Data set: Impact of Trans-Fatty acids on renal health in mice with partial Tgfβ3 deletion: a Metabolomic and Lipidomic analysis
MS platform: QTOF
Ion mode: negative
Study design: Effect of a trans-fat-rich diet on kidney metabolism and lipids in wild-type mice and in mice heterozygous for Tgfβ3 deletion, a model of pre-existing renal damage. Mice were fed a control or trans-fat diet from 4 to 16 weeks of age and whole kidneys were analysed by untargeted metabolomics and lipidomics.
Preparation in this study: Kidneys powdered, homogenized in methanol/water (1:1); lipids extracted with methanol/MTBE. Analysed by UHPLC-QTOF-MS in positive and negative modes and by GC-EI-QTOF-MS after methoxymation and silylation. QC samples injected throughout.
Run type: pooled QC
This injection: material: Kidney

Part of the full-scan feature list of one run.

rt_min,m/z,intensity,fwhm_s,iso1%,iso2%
0.51,257.006,1.1e3,15,-,-
0.61,152.897,2.8e3,4,-,-
0.62,263.866,3.8e3,4,-,-
0.62,88.970,3.4e3,6,-,-
0.62,130.889,3.3e3,4,-,-
0.62,160.989,2.9e3,5,-,-
0.62,144.943,2.7e3,5,-,-
0.62,288.936,2.4e3,4,-,-
0.62,421.837,1.9e3,4,-,-
0.62,70.999,1.8e3,4,-,-
0.62,322.883,1.8e3,7,-,-
0.62,176.949,1.7e3,5,-,-
0.62,56.964,1.6e3,4,-,-
0.62,350.858,1.4e3,5,-,-
0.62,57.952,1.4e3,11,-,-
0.62,340.851,1.3e3,5,-,-
0.62,215.865,1.3e3,6,-,-
0.62,523.773,1.2e3,4,-,-
0.62,86.954,1.1e3,4,-,-
0.62,99.945,1.1e3,12,-,-
0.64,188.934,2.2e3,6,-,-
0.64,305.861,1.7e3,4,-,-
0.64,521.774,1.6e3,4,-,-
0.64,369.012,1.5e3,9,-,-
0.64,681.060,1.3e3,7,70,-
0.64,278.905,1.3e3,7,-,-
0.64,476.776,1.1e3,4,-,-
0.64,57.962,1.0e3,7,-,-
0.66,221.947,3.8e3,6,-,-
0.66,189.932,3.6e3,6,-,-
0.66,104.929,2.3e3,5,-,-
0.66,294.954,2.1e3,4,-,-
0.66,420.842,1.6e3,18,-,-
0.66,207.975,1.2e3,7,-,-
0.66,260.916,1.2e3,6,-,-
0.66,129.936,1.0e3,9,-,-
0.66,487.022,1.0e3,5,-,-
0.66,666.005,9.9e2,5,-,-
0.69,145.098,3.7e3,4,-,-
0.71,394.054,2.3e3,4,-,-
